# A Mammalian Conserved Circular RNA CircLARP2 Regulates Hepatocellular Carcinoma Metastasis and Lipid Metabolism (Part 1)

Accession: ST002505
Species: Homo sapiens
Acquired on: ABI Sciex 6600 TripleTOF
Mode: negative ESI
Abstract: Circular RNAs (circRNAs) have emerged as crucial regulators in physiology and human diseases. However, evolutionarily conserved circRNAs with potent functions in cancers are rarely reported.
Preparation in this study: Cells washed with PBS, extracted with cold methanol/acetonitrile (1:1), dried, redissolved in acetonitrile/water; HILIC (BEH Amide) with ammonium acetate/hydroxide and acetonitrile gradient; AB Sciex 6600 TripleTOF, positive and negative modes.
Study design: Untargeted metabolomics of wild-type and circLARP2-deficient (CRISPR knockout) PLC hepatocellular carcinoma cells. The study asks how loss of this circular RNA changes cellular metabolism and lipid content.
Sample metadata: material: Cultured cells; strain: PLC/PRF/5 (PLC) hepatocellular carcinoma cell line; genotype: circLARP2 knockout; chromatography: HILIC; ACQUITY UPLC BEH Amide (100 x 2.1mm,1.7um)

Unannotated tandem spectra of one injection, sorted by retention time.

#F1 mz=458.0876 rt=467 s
57.975 (47), 74.027 (32), 78.955 (100), 96.966 (63), 99.999 (16), 100.010 (16), 105.999 (16), 109.035 (32), 111.021 (47), 123.055 (95), 138.976 (16), 139.053 (32), 143.026 (16), 150.967 (16), 150.981 (16), 153.030 (32), 154.023 (16), 155.045 (63), 156.935 (47), 168.992 (32), 171.035 (63), 174.953 (47), 183.049 (47), 185.055 (63), 187.017 (32), 210.997 (32), 217.022 (47), 219.049 (47), 229.007 (32), 300.045 (32), 305.092 (63), 305.107 (47), 337.064 (47), 338.055 (32), 346.059 (32), 357.088 (32)

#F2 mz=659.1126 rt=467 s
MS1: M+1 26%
78.961 (4), 96.041 (2), 96.966 (13), 126.051 (2), 170.046 (8), 170.073 (2), 176.932 (2), 199.004 (2), 214.072 (17), 250.037 (2), 259.029 (8), 268.020 (2), 268.048 (2), 272.079 (2), 300.053 (25), 301.051 (2), 304.070 (2), 312.053 (57), 313.039 (2), 313.074 (2), 346.057 (59), 347.053 (6), 352.145 (8), 370.144 (2), 392.011 (2), 406.954 (2), 426.014 (8), 426.034 (4), 467.190 (13), 468.028 (6), 484.207 (2), 485.169 (2), 498.042 (4), 641.229 (6), 641.261 (6), 659.104 (100)

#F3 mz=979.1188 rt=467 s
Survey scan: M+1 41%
259.029 (1), 312.048 (1), 346.054 (4), 371.026 (3), 384.982 (2), 467.177 (1), 593.118 (1), 634.062 (2), 634.083 (2), 650.066 (3), 650.091 (2), 659.107 (3), 659.270 (1), 673.076 (2), 718.056 (3), 718.086 (5), 719.084 (1), 730.011 (1), 731.036 (1), 805.955 (1), 844.064 (1), 961.032 (1), 961.088 (1), 976.035 (2), 979.124 (100)

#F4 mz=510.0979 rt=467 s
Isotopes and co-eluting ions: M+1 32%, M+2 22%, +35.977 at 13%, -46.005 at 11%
62.959 (7), 78.948 (7), 78.962 (33), 86.025 (7), 96.970 (27), 99.056 (7), 127.050 (13), 128.034 (33), 143.046 (20), 146.043 (7), 148.961 (7), 160.007 (13), 166.973 (47), 169.065 (13), 171.039 (20), 175.018 (13), 179.038 (7), 179.051 (13), 185.043 (7), 197.056 (13), 205.031 (27), 210.086 (13), 226.082 (7), 229.013 (13), 254.064 (13), 254.077 (27), 259.017 (7), 272.086 (41), 272.112 (7), 282.033 (7), 288.061 (20), 300.046 (45), 304.065 (86), 306.075 (100), 334.070 (13), 338.040 (13)

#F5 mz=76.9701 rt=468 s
59.969 (100), 76.971 (40)

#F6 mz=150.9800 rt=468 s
78.957 (100)

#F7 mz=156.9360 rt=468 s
59.016 (100), 60.019 (9), 61.020 (9), 78.957 (36), 116.949 (9), 138.920 (18)

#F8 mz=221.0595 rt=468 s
59.013 (50), 78.963 (100), 120.009 (50)

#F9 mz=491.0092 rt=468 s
78.960 (100), 96.973 (9), 134.046 (46), 158.928 (32), 166.971 (75), 168.987 (4), 192.988 (4), 211.005 (6), 243.022 (6), 259.022 (4), 272.954 (23), 280.014 (6), 290.966 (4), 323.030 (74), 328.057 (7), 329.025 (4), 346.046 (4), 346.062 (6), 384.980 (4), 384.994 (4), 402.990 (7), 408.007 (11), 426.011 (7), 426.029 (4)

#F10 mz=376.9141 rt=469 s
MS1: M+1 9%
78.958 (100), 96.968 (71), 128.031 (18), 148.961 (53), 158.927 (18), 206.953 (18), 208.921 (18), 226.938 (18), 226.953 (35), 250.942 (71), 288.892 (35), 288.908 (18)

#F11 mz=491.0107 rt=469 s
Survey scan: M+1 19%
78.958 (100), 96.970 (12), 111.021 (4), 134.055 (4), 166.974 (97), 210.993 (6), 211.005 (10), 259.013 (4), 280.017 (6), 282.043 (4), 300.053 (22), 323.030 (87), 324.013 (4), 402.976 (4), 403.004 (8)

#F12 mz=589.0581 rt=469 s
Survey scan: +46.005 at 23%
78.955 (24), 96.966 (12), 158.928 (6), 166.971 (18), 168.990 (6), 185.055 (6), 197.056 (6), 210.995 (6), 259.022 (6), 289.035 (6), 290.964 (6), 300.055 (18), 312.947 (6), 322.018 (6), 323.032 (30), 327.983 (6), 328.921 (6), 329.017 (100), 330.033 (6), 424.980 (6), 443.008 (18), 571.221 (12), 589.060 (12)

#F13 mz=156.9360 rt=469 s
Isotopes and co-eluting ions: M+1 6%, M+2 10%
59.015 (90), 78.959 (100), 138.922 (13)

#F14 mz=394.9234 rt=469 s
78.959 (100), 148.966 (19), 166.974 (18), 208.929 (22), 226.945 (22), 250.938 (7), 288.901 (6)

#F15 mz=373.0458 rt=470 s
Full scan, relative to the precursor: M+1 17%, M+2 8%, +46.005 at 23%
78.958 (100), 87.008 (8), 96.970 (70), 111.007 (8), 123.056 (8), 125.030 (8), 151.054 (8), 158.916 (8), 161.031 (8), 167.042 (8), 191.020 (8), 241.078 (8), 295.014 (8), 339.059 (8), 373.045 (16)

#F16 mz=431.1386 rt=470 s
59.011 (17), 78.960 (100), 96.970 (50), 98.970 (17), 113.030 (17), 113.040 (17), 153.071 (33), 154.973 (17), 156.930 (17), 168.996 (33), 170.991 (17), 210.995 (17), 259.013 (17), 260.020 (17), 267.108 (33), 312.947 (17)

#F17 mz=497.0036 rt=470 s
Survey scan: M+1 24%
78.958 (48), 96.968 (36), 166.974 (29), 176.938 (3), 185.061 (9), 197.056 (3), 231.049 (6), 329.020 (100)

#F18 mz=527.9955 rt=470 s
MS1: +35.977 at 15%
78.959 (19), 96.970 (19), 148.963 (9), 158.928 (9), 166.967 (14), 176.931 (9), 185.055 (14), 197.054 (5), 208.927 (5), 226.938 (14), 231.046 (14), 260.022 (5), 267.007 (9), 267.997 (5), 268.032 (5), 300.033 (5), 300.050 (5), 314.030 (5), 329.017 (100), 330.020 (5), 378.031 (5), 403.953 (5), 403.973 (5), 411.996 (9), 414.893 (5), 429.982 (9), 491.974 (5)

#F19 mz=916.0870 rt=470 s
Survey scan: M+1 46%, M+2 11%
78.963 (5), 300.041 (5), 312.937 (10), 312.967 (5), 313.054 (5), 610.040 (5), 610.057 (5), 611.023 (10), 611.047 (14), 913.213 (5), 916.090 (100)

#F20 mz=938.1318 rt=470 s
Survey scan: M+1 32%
517.380 (2), 609.020 (2), 609.082 (4), 610.054 (2), 611.050 (2), 664.965 (2), 827.026 (2), 827.091 (2), 916.055 (2), 938.127 (100)

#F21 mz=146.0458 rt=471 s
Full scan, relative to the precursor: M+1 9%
102.052 (100)

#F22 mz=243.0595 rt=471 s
59.013 (4), 78.959 (100), 96.969 (24), 156.010 (4)

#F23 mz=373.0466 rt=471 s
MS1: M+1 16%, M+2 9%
59.014 (19), 78.957 (100), 96.969 (63), 128.039 (9), 150.985 (9), 158.920 (9), 166.974 (9), 241.083 (9), 312.947 (9), 373.050 (19)

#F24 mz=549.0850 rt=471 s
78.954 (25), 96.962 (25), 96.970 (100), 111.021 (75), 158.918 (25), 198.998 (25), 206.961 (25), 224.980 (50), 259.026 (50), 289.035 (100), 289.052 (25), 290.956 (50), 305.024 (50), 323.030 (75), 402.988 (25), 437.060 (75), 437.077 (50)

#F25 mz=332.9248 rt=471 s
74.023 (12), 78.960 (81), 96.969 (100), 100.000 (18), 100.009 (6), 109.038 (18), 123.056 (12), 123.064 (6), 128.034 (18), 129.036 (12), 138.050 (6), 141.065 (12), 141.075 (6), 142.064 (6), 148.969 (12), 152.987 (6), 152.994 (12), 153.057 (6), 167.045 (12), 185.051 (42), 185.061 (18), 186.058 (6), 197.056 (6), 210.999 (12), 218.891 (6), 241.000 (6), 314.907 (18), 332.921 (12)

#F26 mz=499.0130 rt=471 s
78.959 (80), 96.968 (69), 153.062 (14), 158.921 (14), 166.958 (14), 166.983 (14), 167.049 (14), 168.981 (14), 168.994 (14), 176.942 (14), 185.057 (41), 208.927 (14), 210.997 (14), 226.938 (14), 231.040 (14), 254.942 (28), 272.952 (14), 290.966 (28), 305.014 (14), 312.940 (14), 329.017 (100), 330.025 (28), 331.024 (80), 331.039 (14), 332.006 (14), 332.027 (14), 383.104 (14), 384.136 (28), 384.988 (55), 402.956 (14), 402.987 (41), 403.013 (14), 410.973 (14), 480.994 (14), 499.015 (28)

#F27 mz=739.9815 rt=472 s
290.947 (3), 294.937 (3), 312.945 (3), 329.002 (3), 329.015 (6), 329.025 (6), 329.053 (3), 384.960 (9), 392.913 (100), 393.914 (6), 402.970 (3), 425.985 (3), 426.023 (42), 427.018 (3), 447.999 (3), 527.939 (3), 527.968 (3), 621.017 (3), 621.049 (6)

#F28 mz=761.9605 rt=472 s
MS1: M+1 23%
290.961 (7), 346.046 (7), 384.991 (21), 392.913 (36), 414.896 (29), 414.916 (7), 426.008 (14), 426.020 (14), 494.846 (14), 549.914 (7), 549.957 (21), 549.976 (7), 626.903 (7), 663.950 (7), 761.959 (100)

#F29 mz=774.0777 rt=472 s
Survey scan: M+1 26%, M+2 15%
290.968 (73), 306.075 (6), 482.095 (100), 483.113 (4), 774.081 (7)

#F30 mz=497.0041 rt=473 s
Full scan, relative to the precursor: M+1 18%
78.958 (53), 96.969 (28), 109.038 (3), 153.065 (4), 166.976 (25), 185.055 (10), 197.056 (8), 295.033 (4), 329.020 (100)

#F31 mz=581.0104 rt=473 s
78.958 (5), 96.958 (7), 96.965 (9), 158.925 (5), 166.973 (5), 174.977 (5), 190.970 (5), 192.994 (5), 241.011 (5), 289.030 (40), 290.968 (100), 306.080 (5), 323.030 (7), 338.050 (5), 338.981 (5), 402.999 (5), 563.036 (5)

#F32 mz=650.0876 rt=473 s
78.959 (18), 96.973 (27), 166.971 (18), 272.084 (9), 289.025 (9), 290.973 (45), 304.055 (27), 306.070 (36), 312.942 (9), 323.032 (9), 357.994 (9), 359.010 (9), 359.029 (9), 415.895 (9), 482.098 (100), 483.092 (9), 570.141 (9), 571.131 (9), 613.944 (9)

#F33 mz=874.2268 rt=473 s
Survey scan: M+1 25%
78.960 (14), 166.974 (100), 290.959 (5), 304.063 (5), 359.031 (5), 426.020 (5), 482.089 (9), 527.971 (5), 544.917 (5), 582.951 (14), 786.173 (5), 786.216 (9)

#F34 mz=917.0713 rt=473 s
166.962 (5), 166.978 (9), 565.052 (5), 611.043 (9), 626.091 (5), 626.900 (5), 874.203 (5), 917.059 (100)

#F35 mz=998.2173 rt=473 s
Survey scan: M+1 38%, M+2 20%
290.966 (100), 291.976 (5), 917.076 (7), 917.315 (5), 998.228 (75)

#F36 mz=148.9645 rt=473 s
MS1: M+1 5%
78.964 (100), 148.966 (20)

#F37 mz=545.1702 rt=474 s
78.962 (37), 96.963 (18), 143.034 (18), 158.920 (18), 161.049 (37), 166.974 (18), 179.051 (18), 210.991 (18), 221.063 (55), 271.989 (18), 290.959 (37), 323.022 (18), 329.002 (18), 332.918 (18), 359.031 (18), 383.113 (74), 384.123 (18), 410.976 (18), 414.893 (18), 545.173 (100)

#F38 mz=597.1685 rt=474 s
96.962 (14), 158.923 (14), 174.985 (14), 267.004 (14), 272.945 (14), 290.968 (43), 296.999 (14), 323.020 (29), 329.015 (29), 337.002 (29), 339.074 (29), 346.046 (14), 384.972 (29), 385.002 (14), 408.010 (29), 410.902 (14), 412.007 (14), 450.080 (14), 450.104 (43), 450.131 (58), 468.117 (43), 468.135 (29), 480.994 (14), 490.906 (14), 545.143 (14), 545.173 (29), 579.158 (43), 597.177 (100)

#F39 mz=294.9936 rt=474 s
42.997 (4), 59.013 (4), 67.021 (13), 78.959 (17), 96.968 (17), 111.010 (100), 120.978 (4), 129.014 (4), 136.984 (4), 137.001 (4), 138.986 (4), 155.003 (13), 155.017 (4), 194.994 (4)

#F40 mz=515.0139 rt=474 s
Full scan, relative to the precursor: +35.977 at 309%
78.959 (40), 96.970 (31), 111.015 (6), 112.936 (6), 128.037 (19), 153.064 (6), 158.925 (13), 166.978 (19), 167.987 (6), 173.003 (6), 184.990 (83), 185.051 (13), 185.062 (6), 197.054 (13), 210.999 (19), 254.077 (6), 272.086 (6), 272.952 (13), 272.963 (13), 272.972 (6), 280.017 (6), 288.059 (6), 288.075 (6), 290.964 (6), 300.060 (6), 305.014 (6), 306.075 (19), 308.065 (6), 323.027 (70), 329.022 (100), 384.985 (25), 399.093 (13), 401.128 (13), 402.996 (13), 417.114 (19), 435.120 (54)
